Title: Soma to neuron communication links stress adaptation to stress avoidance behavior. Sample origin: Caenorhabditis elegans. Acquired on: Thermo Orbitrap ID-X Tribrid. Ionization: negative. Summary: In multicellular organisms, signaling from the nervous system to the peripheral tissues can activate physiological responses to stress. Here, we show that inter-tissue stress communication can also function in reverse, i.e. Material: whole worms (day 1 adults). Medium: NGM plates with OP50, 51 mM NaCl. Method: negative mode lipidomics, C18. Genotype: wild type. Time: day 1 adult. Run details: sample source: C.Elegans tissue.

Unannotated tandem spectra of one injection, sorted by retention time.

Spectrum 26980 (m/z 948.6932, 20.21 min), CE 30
MAIN PEAKS [25-100%]: 450.2831 494.3162 772.1177 817.7867

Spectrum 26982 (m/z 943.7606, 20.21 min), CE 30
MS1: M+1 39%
MAIN PEAKS [25-100%]: 114.5944 167.6970 293.7804 510.4092 641.2894

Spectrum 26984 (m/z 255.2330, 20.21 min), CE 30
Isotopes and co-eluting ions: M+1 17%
MAIN PEAKS [25-100%]: 255.2328
OTHER PEAKS [0-25%]: 173.0456

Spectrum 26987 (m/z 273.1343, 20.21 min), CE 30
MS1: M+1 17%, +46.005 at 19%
MAIN PEAKS [25-100%]: 59.0139 97.0187 213.0777 240.8689 273.1324
OTHER PEAKS [0-25%]: 57.9763 87.0086

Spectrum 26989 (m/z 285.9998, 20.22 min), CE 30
MAIN PEAKS [25-100%]: 59.0138
OTHER PEAKS [0-25%]: 63.5080 68.4891 98.8008

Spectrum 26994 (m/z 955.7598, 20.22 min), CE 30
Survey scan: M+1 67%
MAIN PEAKS [25-100%]: 241.2181 242.2186
OTHER PEAKS [0-25%]: 107.0152 300.0424 650.0869 941.2005

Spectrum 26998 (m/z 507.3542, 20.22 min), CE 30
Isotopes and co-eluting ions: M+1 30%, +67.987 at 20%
MAIN PEAKS [25-100%]: 59.0139 118.1266 126.8677

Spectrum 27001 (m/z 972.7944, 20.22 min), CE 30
MAIN PEAKS [25-100%]: 542.9885 608.6058 824.1271

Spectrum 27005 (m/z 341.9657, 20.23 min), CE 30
MAIN PEAKS [25-100%]: 112.9855
OTHER PEAKS [0-25%]: 54.0524 116.9225

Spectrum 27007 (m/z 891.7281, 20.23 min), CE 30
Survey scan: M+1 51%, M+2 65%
MAIN PEAKS [25-100%]: 230.1550 328.3919 416.2180 782.9191

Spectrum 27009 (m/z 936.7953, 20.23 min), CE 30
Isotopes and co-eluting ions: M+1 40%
MAIN PEAKS [25-100%]: 120.0688 120.8162 194.3715 229.0691 261.3925

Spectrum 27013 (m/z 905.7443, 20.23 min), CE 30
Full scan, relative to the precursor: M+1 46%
MAIN PEAKS [25-100%]: 101.8657 282.2634 337.9539 439.9772 608.1944 616.9859 682.0217

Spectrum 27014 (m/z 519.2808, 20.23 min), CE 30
MAIN PEAKS [25-100%]: 59.0140 112.9849 345.3212 376.9840 459.0729

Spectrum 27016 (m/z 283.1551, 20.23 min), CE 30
MAIN PEAKS [25-100%]: 283.2642
OTHER PEAKS [0-25%]: 283.1986

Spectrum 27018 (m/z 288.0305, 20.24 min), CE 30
MAIN PEAKS [25-100%]: 59.0139
OTHER PEAKS [0-25%]: 203.9731 227.9732 228.9809

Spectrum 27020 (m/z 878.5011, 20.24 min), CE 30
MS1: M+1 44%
MAIN PEAKS [25-100%]: 114.8500 115.8693 122.9130 154.1165 164.1381 198.8242 240.1671 246.7905 255.7505 271.0233 297.2011 333.2299 337.6502 347.0710 360.0214 360.9366 363.2825 388.8985 399.2306 437.1096 504.7156 509.8474 600.7754 615.2219 645.2004 719.2802 732.0992 808.1456

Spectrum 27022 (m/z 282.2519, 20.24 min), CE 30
MAIN PEAKS [25-100%]: 282.2523
OTHER PEAKS [0-25%]: 83.9591 139.1417 199.9432 280.3429

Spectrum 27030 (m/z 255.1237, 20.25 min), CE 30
MAIN PEAKS [25-100%]: 173.0455

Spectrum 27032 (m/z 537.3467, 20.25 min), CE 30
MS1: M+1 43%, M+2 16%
MAIN PEAKS [25-100%]: 59.0139 84.4136 94.3696 156.3230 477.3253

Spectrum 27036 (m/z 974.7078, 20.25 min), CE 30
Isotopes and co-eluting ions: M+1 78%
MAIN PEAKS [25-100%]: 101.5496 140.4647 144.4609 282.6613 385.4964 538.4189

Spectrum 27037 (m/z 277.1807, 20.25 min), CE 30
MAIN PEAKS [25-100%]: 59.0139 277.1831
OTHER PEAKS [0-25%]: 65.0930 217.1087

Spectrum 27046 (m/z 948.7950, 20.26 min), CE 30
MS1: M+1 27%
MAIN PEAKS [25-100%]: 229.7501 255.2345 336.8372 517.5250 550.6691 725.1582 874.7312

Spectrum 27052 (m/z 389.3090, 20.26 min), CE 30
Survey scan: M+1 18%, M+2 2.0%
MAIN PEAKS [25-100%]: 59.0139

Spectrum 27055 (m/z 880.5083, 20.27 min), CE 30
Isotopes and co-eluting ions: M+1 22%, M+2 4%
MAIN PEAKS [25-100%]: 105.9368 241.2169 267.2334 281.2509 415.0419 607.3947

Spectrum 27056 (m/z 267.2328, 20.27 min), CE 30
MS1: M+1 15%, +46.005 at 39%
MAIN PEAKS [25-100%]: 267.2324
OTHER PEAKS [0-25%]: 194.4294

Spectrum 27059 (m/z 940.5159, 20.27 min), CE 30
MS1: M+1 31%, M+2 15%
MAIN PEAKS [25-100%]: 121.0295
OTHER PEAKS [0-25%]: 102.1807 127.6307 142.2506 369.8610 384.0660

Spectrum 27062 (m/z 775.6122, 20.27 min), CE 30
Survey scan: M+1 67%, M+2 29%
MAIN PEAKS [25-100%]: 715.5921 716.5970
OTHER PEAKS [0-25%]: 708.7808

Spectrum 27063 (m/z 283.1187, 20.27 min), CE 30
MAIN PEAKS [25-100%]: 283.2643
OTHER PEAKS [0-25%]: 282.2527 283.1988 283.3471

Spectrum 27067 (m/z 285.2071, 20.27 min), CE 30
MAIN PEAKS [25-100%]: 59.0137 285.2091
OTHER PEAKS [0-25%]: 59.0104 121.0292 257.9557

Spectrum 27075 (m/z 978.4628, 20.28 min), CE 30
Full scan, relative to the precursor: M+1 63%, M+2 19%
MAIN PEAKS [25-100%]: 147.9341 158.9760 238.6993 299.7462 336.5267 341.4362 432.5599

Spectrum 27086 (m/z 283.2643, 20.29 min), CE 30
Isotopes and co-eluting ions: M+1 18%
MAIN PEAKS [25-100%]: 283.2643
OTHER PEAKS [0-25%]: 201.0255

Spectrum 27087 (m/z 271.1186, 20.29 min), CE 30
MAIN PEAKS [25-100%]: 101.0248 271.1199

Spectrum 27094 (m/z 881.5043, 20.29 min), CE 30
MAIN PEAKS [25-100%]: 267.2324 269.2467 281.2490 465.9231

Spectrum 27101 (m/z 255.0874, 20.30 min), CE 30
MAIN PEAKS [25-100%]: 173.0452

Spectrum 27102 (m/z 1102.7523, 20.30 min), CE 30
MAIN PEAKS [25-100%]: 161.2474 267.3437 283.2658

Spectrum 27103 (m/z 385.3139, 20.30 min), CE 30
MAIN PEAKS [25-100%]: 58.0297 59.0138 59.9730 91.0220 153.8748 329.2883 369.2845 385.3105

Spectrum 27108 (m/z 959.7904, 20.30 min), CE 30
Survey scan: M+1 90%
MAIN PEAKS [25-100%]: 606.3105 619.0870 763.6774 810.1922

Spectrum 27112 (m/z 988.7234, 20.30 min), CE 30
MAIN PEAKS [25-100%]: 159.6926 233.5190 577.4004

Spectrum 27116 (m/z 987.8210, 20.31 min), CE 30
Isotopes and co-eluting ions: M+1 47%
MAIN PEAKS [25-100%]: 102.8721 104.0308 176.8578 233.8596 253.9880 374.6702 487.5723

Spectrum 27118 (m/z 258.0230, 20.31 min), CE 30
MAIN PEAKS [25-100%]: 98.9970 136.0445 173.0459

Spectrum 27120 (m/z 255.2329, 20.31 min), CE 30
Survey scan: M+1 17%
MAIN PEAKS [25-100%]: 255.2328
OTHER PEAKS [0-25%]: 173.0455

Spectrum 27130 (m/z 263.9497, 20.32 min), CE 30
MAIN PEAKS [25-100%]: 90.5519 100.3488 117.8068 140.6705 157.3404 198.0062

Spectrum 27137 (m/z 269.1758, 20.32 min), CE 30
MAIN PEAKS [25-100%]: 269.2120 269.2493
OTHER PEAKS [0-25%]: 269.0395 269.1768 269.2815

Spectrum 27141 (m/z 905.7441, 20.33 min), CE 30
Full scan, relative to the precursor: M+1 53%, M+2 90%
MAIN PEAKS [25-100%]: 267.2330 281.2487
OTHER PEAKS [0-25%]: 268.2388 279.2326 282.2497 301.2157 444.0459 561.1921

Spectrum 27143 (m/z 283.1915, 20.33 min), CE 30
MAIN PEAKS [25-100%]: 283.2643
OTHER PEAKS [0-25%]: 283.1984 283.3466

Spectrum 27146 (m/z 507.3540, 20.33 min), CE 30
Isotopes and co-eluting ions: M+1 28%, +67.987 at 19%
MAIN PEAKS [25-100%]: 59.0138 71.9215 262.0845 470.0038

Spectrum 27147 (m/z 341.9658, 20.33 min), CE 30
MAIN PEAKS [25-100%]: 112.9856
OTHER PEAKS [0-25%]: 53.0630 58.0035 61.9883 200.7874 225.9031

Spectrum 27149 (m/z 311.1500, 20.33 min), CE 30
MAIN PEAKS [25-100%]: 98.0247 223.2074 267.1986

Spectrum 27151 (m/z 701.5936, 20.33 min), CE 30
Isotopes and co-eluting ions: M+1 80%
MAIN PEAKS [25-100%]: 97.3539 542.1270 641.5704

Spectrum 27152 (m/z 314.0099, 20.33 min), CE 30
MAIN PEAKS [25-100%]: 59.0138 91.0223 106.8744 156.8294

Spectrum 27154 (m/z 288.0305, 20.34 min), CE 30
MAIN PEAKS [25-100%]: 59.0139
OTHER PEAKS [0-25%]: 203.9731 227.9731 228.9805
